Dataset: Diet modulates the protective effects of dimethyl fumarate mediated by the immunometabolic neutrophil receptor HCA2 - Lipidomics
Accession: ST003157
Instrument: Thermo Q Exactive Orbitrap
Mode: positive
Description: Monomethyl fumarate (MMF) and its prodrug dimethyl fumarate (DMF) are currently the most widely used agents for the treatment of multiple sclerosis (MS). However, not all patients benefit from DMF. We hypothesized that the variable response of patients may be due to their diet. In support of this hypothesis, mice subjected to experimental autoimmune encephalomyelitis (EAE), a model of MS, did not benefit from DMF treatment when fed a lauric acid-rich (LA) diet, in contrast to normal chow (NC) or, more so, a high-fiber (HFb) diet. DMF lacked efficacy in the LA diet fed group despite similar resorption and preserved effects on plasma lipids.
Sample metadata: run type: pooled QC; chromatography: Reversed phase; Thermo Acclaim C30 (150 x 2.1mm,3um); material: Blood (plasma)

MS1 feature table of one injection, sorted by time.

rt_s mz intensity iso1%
879 806.6052 2.0e6 53
879 1238.0502 3.6e5 76
879 770.6032 1.6e5 -
879 986.5451 1.5e5 45
879 994.7163 1.2e5 73
879 972.7343 1.1e5 46
879 1054.5324 8.6e4 -
879 685.5499 8.6e4 -
880 828.5876 5.2e5 45
880 1163.9767 4.8e5 84
880 659.5007 4.2e5 43
880 850.5706 3.8e5 56
880 339.2888 3.5e5 25
880 665.5865 2.9e5 45
880 617.5849 1.8e5 43
880 918.5576 1.7e5 47
880 719.5582 1.6e5 -
880 854.6604 1.4e5 -
882 603.5344 2.5e6 44
882 774.6361 2.4e6 46
882 656.5817 2.2e6 43
882 638.5713 2.0e6 44
882 1254.0443 2.0e6 86
882 850.6672 1.9e6 53
882 411.3462 1.5e6 26
882 439.3776 1.3e6 27
882 1228.0286 9.5e5 80
882 669.5770 5.5e5 57
882 1264.0659 2.2e5 99
882 711.5142 1.5e5 33
882 621.5461 8.9e4 -
884 649.4797 2.4e6 38
884 701.4928 2.3e5 52
884 794.6420 1.8e5 -
884 1259.9980 1.3e5 106
888 780.5891 2.5e6 51
888 802.5722 5.5e5 52
888 824.5530 4.1e5 50
888 892.5403 2.1e5 -
888 960.5281 1.3e5 70
890 1176.6067 3.8e5 -
890 1243.5883 3.3e5 -
890 872.6500 2.4e5 -
890 1593.2649 2.2e5 90
890 963.6144 1.6e5 -
890 549.4853 1.5e5 -
890 807.5729 1.2e5 -
890 850.6291 1.2e5 -
892 971.6401 2.5e6 54
892 1039.6277 1.7e6 55
892 846.6325 1.6e6 53
892 813.6044 1.3e6 52
892 851.6373 1.3e6 55
892 836.1660 1.0e6 -
892 1107.6154 9.6e5 70
892 917.6684 7.0e5 48
892 828.6440 6.8e5 49
892 798.6367 5.4e5 29
892 776.5912 5.1e5 64
892 1446.1809 4.7e5 101
892 835.5824 4.3e5 -
892 835.7475 4.1e5 56
892 796.6183 4.0e5 50
892 961.6108 3.9e5 -
892 835.5992 3.9e5 50
892 904.1543 3.5e5 -
892 1344.4843 3.5e5 -
892 1029.5975 3.5e5 -
892 872.7323 3.4e5 80
892 467.4084 3.3e5 -
892 1124.6041 3.1e5 -
892 937.6464 2.4e5 115
892 1378.4791 2.3e5 -
892 873.6532 2.2e5 -
892 1005.6295 2.0e5 89
892 1031.6005 1.9e5 -
892 1257.6040 1.7e5 54
892 871.7348 1.6e5 -
892 945.6599 1.6e5 -
892 1311.5771 1.5e5 84
892 916.6787 1.4e5 -
892 1073.6180 1.2e5 -
892 781.5561 1.1e5 -
892 758.6018 1.0e5 -
892 1111.6059 1.0e5 -
892 855.6661 9.5e4 -
892 571.5502 9.3e4 -
892 1180.6686 9.3e4 -
894 1648.3408 3.6e6 109
894 1506.8994 3.5e6 75
894 1501.9450 3.4e6 90
894 920.6425 1.2e6 50
894 962.7193 1.1e6 55
894 1626.3608 9.4e5 94
894 893.6235 8.2e5 -
894 1242.0039 8.0e5 137
894 775.9353 5.8e5 82
894 988.6306 5.8e5 42
894 1182.2745 5.5e5 125
894 1528.8806 5.4e5 80
894 985.6564 4.7e5 60
894 1716.3263 4.6e5 101
894 1275.9952 4.2e5 161
894 1121.6320 3.8e5 78
894 895.6252 3.3e5 42
894 1578.1212 3.3e5 -
894 869.6592 3.2e5 107
894 795.6737 3.2e5 59
894 1056.6178 3.0e5 86
894 1344.9860 2.8e5 -
894 1309.9887 2.8e5 149
894 1596.8691 2.5e5 109
894 1097.5859 2.3e5 68
894 1171.7850 2.2e5 -
894 1284.9941 2.1e5 -
894 1192.5904 2.1e5 51
894 815.7693 1.9e5 -
894 1250.7617 1.8e5 90
894 914.6204 1.7e5 60
894 1165.5744 1.7e5 -
894 898.6690 1.6e5 -
894 972.1412 1.6e5 -
894 978.6009 1.4e5 -
894 1033.6092 1.3e5 90
894 393.2976 1.2e5 -
894 984.7008 1.2e5 -
894 1468.9214 1.1e5 -
894 1151.8282 1.1e5 -
894 913.6079 1.1e5 -
894 1379.5611 1.1e5 -
897 876.6828 9.8e5 59
897 732.5886 7.7e5 48
897 1053.6432 4.4e5 50
897 744.6253 2.9e5 56
897 1189.6186 2.8e5 59
897 1244.5925 2.4e5 -
897 935.5924 2.4e5 55
897 776.5565 1.5e5 -
897 1216.2670 1.5e5 231
897 1233.5647 1.2e5 -
897 1203.6458 1.2e5 -
897 1101.5983 9.3e4 -
899 1175.6039 5.9e5 -
899 639.4371 4.4e5 -
899 808.6214 3.6e5 -
899 585.4291 3.5e5 55
899 591.5703 3.0e5 -
899 431.3877 2.7e5 -
899 642.5785 2.4e5 -
899 962.6156 2.1e5 -
899 754.5708 2.1e5 55
899 1125.6078 1.6e5 -
899 731.5790 1.4e5 -
899 429.3719 1.4e5 -
899 755.2475 1.3e5 85
899 782.6500 1.3e5 -
899 756.2464 1.0e5 -
899 980.5907 9.0e4 -
901 659.5223 6.1e5 46
901 654.5663 3.3e5 -
901 1030.6018 1.8e5 -
901 864.6448 1.5e5 -
902 669.5421 4.7e5 43
902 994.7256 3.5e5 68
902 815.6313 1.6e5 -
902 664.5867 1.6e5 -
902 1282.8427 1.0e5 -
904 812.6146 1.5e6 -
904 838.6287 1.4e6 55
904 906.6173 3.8e5 68
904 616.5635 3.3e5 40
904 890.6631 1.6e5 -
904 576.5707 1.0e5 -
904 974.6066 1.0e5 -
905 643.5271 1.1e6 45
905 843.6662 3.9e5 -
905 880.6017 3.7e5 52
905 603.5342 3.1e5 -
905 638.5721 2.9e5 -
905 1622.3267 1.2e5 -
905 1166.5755 1.1e5 -
905 1099.5894 1.0e5 -
905 771.6405 9.4e4 -
907 756.5906 5.9e5 49
907 659.6065 2.4e5 41
907 867.6097 2.3e5 61
907 819.6943 2.1e5 55
907 778.5733 1.7e5 51
907 637.6246 1.5e5 -
909 782.6066 2.8e6 50
909 877.6385 2.1e6 52
909 945.6262 7.5e5 57
909 641.5867 6.8e5 45
909 1013.6134 5.1e5 62
909 894.6279 4.9e5 -
909 826.5691 4.5e5 56
909 1081.6008 4.0e5 55
909 894.5592 2.6e5 47
909 854.6696 2.4e5 69
909 1149.5907 2.3e5 60
